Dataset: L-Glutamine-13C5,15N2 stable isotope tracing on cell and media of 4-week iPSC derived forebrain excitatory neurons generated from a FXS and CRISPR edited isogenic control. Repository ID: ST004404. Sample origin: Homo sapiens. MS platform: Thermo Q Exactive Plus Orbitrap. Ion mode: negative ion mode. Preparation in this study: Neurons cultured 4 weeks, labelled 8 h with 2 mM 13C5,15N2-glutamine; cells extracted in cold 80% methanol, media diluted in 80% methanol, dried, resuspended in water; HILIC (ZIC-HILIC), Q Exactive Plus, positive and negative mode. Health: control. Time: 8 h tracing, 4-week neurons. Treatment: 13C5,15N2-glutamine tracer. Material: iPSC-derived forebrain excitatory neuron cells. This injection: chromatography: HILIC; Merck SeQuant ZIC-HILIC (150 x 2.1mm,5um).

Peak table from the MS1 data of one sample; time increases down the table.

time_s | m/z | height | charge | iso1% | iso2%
205 | 180.041 | 1.7e5 | - | - | -
205 | 179.093 | 1.7e5 | - | - | -
205 | 186.041 | 1.6e5 | - | - | -
205 | 168.041 | 1.6e5 | - | - | -
205 | 148.070 | 1.4e5 | - | - | -
205 | 164.065 | 1.3e5 | - | - | -
205 | 129.045 | 1.3e5 | - | - | -
205 | 204.052 | 1.3e5 | - | - | -
205 | 83.032 | 1.2e5 | - | - | -
205 | 199.081 | 1.1e5 | - | - | -
205 | 235.073 | 1.0e5 | - | - | -
205 | 154.025 | 1.0e5 | - | - | -
205 | 198.041 | 1.0e5 | - | - | -
205 | 221.068 | 9.0e4 | - | - | -
205 | 167.045 | 9.0e4 | - | - | -
205 | 255.100 | 3.2e5 | - | - | -
205 | 254.116 | 9.0e4 | - | - | -
206 | 199.062 | 4.2e5 | - | - | -
206 | 251.105 | 2.7e5 | - | - | -
206 | 267.100 | 2.0e5 | - | - | -
206 | 215.068 | 1.8e5 | - | - | -
206 | 106.043 | 1.7e5 | - | - | -
206 | 186.067 | 1.4e5 | - | - | -
206 | 234.099 | 1.4e5 | - | - | -
206 | 176.065 | 1.3e5 | - | - | -
206 | 175.025 | 1.3e5 | - | - | -
206 | 145.059 | 1.3e5 | - | - | -
206 | 273.111 | 1.2e5 | - | - | -
206 | 281.116 | 1.2e5 | - | - | -
206 | 205.109 | 1.1e5 | - | - | -
206 | 147.075 | 1.1e5 | - | - | -
206 | 292.132 | 8.9e4 | - | - | -
206 | 188.046 | 8.8e4 | - | - | -
206 | 125.054 | 8.7e4 | - | - | -
208 | 121.028 | 3.8e5 | - | - | -
209 | 117.055 | 1.5e5 | - | - | -
209 | 99.007 | 1.3e5 | - | - | -
209 | 185.154 | 8.6e4 | - | - | -
211 | 134.046 | 4.7e5 | - | - | -
212 | 157.991 | 1.1e5 | - | - | -
213 | 121.029 | 3.7e5 | - | - | -
213 | 212.075 | 1.1e5 | - | - | -
215 | 188.046 | 9.0e4 | - | - | -
218 | 133.991 | 1.3e5 | - | - | -
218 | 115.058 | 1.2e5 | - | - | -
218 | 203.001 | 1.1e5 | - | - | -
218 | 215.009 | 1.0e5 | - | - | -
219 | 248.998 | 4.7e5 | 1 | 4 | 2
219 | 133.065 | 1.3e5 | - | - | -
219 | 144.066 | 1.1e5 | - | - | -
221 | 106.043 | 1.9e5 | - | - | -
221 | 146.046 | 1.8e5 | - | - | -
221 | 151.070 | 1.6e5 | - | - | -
221 | 93.027 | 1.5e5 | - | - | -
221 | 253.121 | 1.4e5 | - | - | -
221 | 132.029 | 1.2e5 | - | - | -
221 | 127.014 | 1.2e5 | - | - | -
221 | 103.029 | 1.2e5 | - | - | -
221 | 249.098 | 1.2e5 | - | - | -
221 | 205.109 | 1.0e5 | - | - | -
221 | 96.032 | 1.0e5 | - | - | -
221 | 227.093 | 1.0e5 | - | - | -
221 | 148.087 | 9.5e4 | - | - | -
221 | 120.032 | 8.6e4 | - | - | -
222 | 158.046 | 7.5e5 | - | - | -
222 | 216.089 | 7.4e5 | - | - | -
222 | 94.003 | 6.9e5 | - | - | -
222 | 214.073 | 6.3e5 | - | - | -
222 | 120.019 | 6.2e5 | - | - | -
222 | 117.020 | 6.2e5 | - | - | -
222 | 196.062 | 5.8e5 | - | - | -
222 | 132.019 | 5.0e5 | - | - | -
222 | 191.093 | 4.8e5 | - | - | -
222 | 155.035 | 4.7e5 | - | - | -
222 | 211.073 | 4.4e5 | - | - | -
222 | 239.105 | 4.4e5 | - | - | -
222 | 200.057 | 4.3e5 | - | - | -
222 | 110.024 | 4.2e5 | - | - | -
222 | 127.050 | 4.1e5 | - | - | -
222 | 243.100 | 4.0e5 | - | - | -
222 | 199.073 | 3.9e5 | - | - | -
222 | 203.057 | 3.7e5 | - | - | -
222 | 185.046 | 3.4e5 | - | - | -
222 | 201.089 | 3.4e5 | - | - | -
222 | 172.070 | 3.1e5 | - | - | -
222 | 132.039 | 3.0e5 | - | - | -
222 | 117.045 | 2.9e5 | - | - | -
222 | 92.032 | 2.9e5 | - | - | -
222 | 227.104 | 2.6e5 | - | - | -
222 | 93.044 | 2.5e5 | - | - | -
222 | 126.030 | 2.3e5 | - | - | -
222 | 144.019 | 2.3e5 | - | - | -
222 | 108.032 | 2.2e5 | - | - | -
222 | 257.116 | 2.2e5 | - | - | -
222 | 231.100 | 2.1e5 | - | - | -
222 | 106.036 | 2.1e5 | - | - | -
222 | 242.068 | 2.0e5 | - | - | -
222 | 178.073 | 2.0e5 | - | - | -
222 | 214.109 | 1.9e5 | - | - | -
222 | 194.057 | 1.8e5 | - | - | -
222 | 174.041 | 1.8e5 | - | - | -
222 | 227.068 | 1.8e5 | - | - | -
222 | 122.024 | 1.8e5 | - | - | -
222 | 72.008 | 1.7e5 | - | - | -
222 | 92.013 | 1.7e5 | - | - | -
222 | 170.072 | 1.7e5 | - | - | -
222 | 222.078 | 1.7e5 | - | - | -
222 | 149.071 | 1.7e5 | - | - | -
222 | 192.077 | 1.6e5 | - | - | -
222 | 217.084 | 1.6e5 | - | - | -
222 | 152.082 | 1.6e5 | - | - | -
222 | 121.003 | 1.6e5 | - | - | -
222 | 131.060 | 1.6e5 | - | - | -
222 | 195.067 | 1.6e5 | - | - | -
222 | 240.100 | 1.6e5 | - | - | -
222 | 192.088 | 1.6e5 | - | - | -
222 | 231.088 | 1.6e5 | - | - | -
222 | 182.056 | 1.6e5 | - | - | -
222 | 199.081 | 1.5e5 | - | - | -
222 | 112.003 | 1.5e5 | - | - | -
222 | 197.058 | 1.5e5 | - | - | -
222 | 254.105 | 1.5e5 | - | - | -
222 | 139.014 | 1.4e5 | - | - | -
222 | 185.057 | 1.4e5 | - | - | -
222 | 258.100 | 1.4e5 | - | - | -
222 | 189.089 | 1.4e5 | - | - | -
222 | 190.081 | 1.3e5 | - | - | -
222 | 216.052 | 1.3e5 | - | - | -
222 | 163.050 | 1.3e5 | - | - | -
222 | 270.111 | 1.3e5 | - | - | -
222 | 199.098 | 1.3e5 | - | - | -
222 | 239.069 | 1.2e5 | - | - | -
222 | 296.127 | 1.2e5 | - | - | -
222 | 176.065 | 1.2e5 | - | - | -
222 | 215.105 | 1.2e5 | - | - | -
222 | 238.073 | 1.2e5 | - | - | -
222 | 181.072 | 1.2e5 | - | - | -
222 | 256.096 | 1.2e5 | - | - | -
222 | 171.030 | 1.2e5 | - | - | -
222 | 163.069 | 1.2e5 | - | - | -
222 | 204.052 | 1.1e5 | - | - | -
222 | 85.039 | 1.1e5 | - | - | -
222 | 265.121 | 1.1e5 | - | - | -
222 | 126.066 | 1.1e5 | - | - | -
222 | 175.025 | 1.1e5 | - | - | -
222 | 165.066 | 1.0e5 | - | - | -
222 | 254.080 | 1.0e5 | - | - | -
222 | 221.068 | 1.0e5 | - | - | -
222 | 96.019 | 9.8e4 | - | - | -
222 | 260.116 | 9.8e4 | - | - | -
222 | 174.086 | 9.8e4 | - | - | -
222 | 250.085 | 9.8e4 | - | - | -
222 | 188.065 | 9.4e4 | - | - | -
222 | 248.115 | 9.1e4 | - | - | -
222 | 233.068 | 8.9e4 | - | - | -
222 | 234.063 | 8.7e4 | - | - | -
224 | 176.093 | 1.4e5 | - | - | -
225 | 157.086 | 1.2e5 | - | - | -
225 | 136.039 | 1.1e5 | - | - | -
226 | 121.029 | 2.9e5 | - | - | -
228 | 265.033 | 2.3e5 | - | - | -
228 | 83.013 | 8.7e4 | - | - | -
229 | 138.055 | 5.0e5 | - | - | -
229 | 255.089 | 9.3e4 | - | - | -
231 | 156.066 | 9.0e4 | - | - | -
232 | 121.028 | 3.3e5 | - | - | -
232 | 136.990 | 3.0e5 | - | - | -
232 | 185.154 | 1.0e5 | - | - | -
235 | 106.044 | 1.7e5 | - | - | -
235 | 215.057 | 1.5e5 | - | - | -
235 | 119.048 | 1.4e5 | - | - | -
235 | 179.093 | 1.1e5 | - | - | -
235 | 112.998 | 1.1e5 | - | - | -
235 | 144.043 | 1.1e5 | - | - | -
235 | 265.085 | 1.0e5 | - | - | -
235 | 83.032 | 1.0e5 | - | - | -
235 | 139.014 | 1.0e5 | - | - | -
235 | 205.109 | 1.0e5 | - | - | -
235 | 145.059 | 9.2e4 | - | - | -
235 | 148.014 | 8.7e4 | - | - | -
236 | 160.087 | 9.3e4 | - | - | -
236 | 129.030 | 8.6e4 | - | - | -
238 | 99.055 | 1.5e5 | - | - | -
238 | 179.034 | 1.4e5 | - | - | -
238 | 181.072 | 9.4e4 | - | - | -
239 | 206.046 | 1.1e5 | - | - | -
239 | 80.010 | 1.0e5 | - | - | -
241 | 172.957 | 4.6e5 | - | - | -
242 | 154.946 | 1.7e5 | - | - | -
242 | 215.010 | 1.2e5 | - | - | -
244 | 117.019 | 2.5e5 | - | - | -
248 | 277.018 | 3.1e5 | 1 | 13 | 2
249 | 289.102 | 2.8e5 | 1 | 18 | 4
251 | 117.020 | 3.2e5 | - | - | -
251 | 141.020 | 1.1e5 | - | - | -
251 | 129.045 | 9.9e4 | - | - | -
251 | 119.048 | 9.6e4 | - | - | -
251 | 206.068 | 8.8e4 | - | - | -
252 | 267.048 | 1.0e5 | - | - | -
252 | 124.014 | 8.7e4 | - | - | -
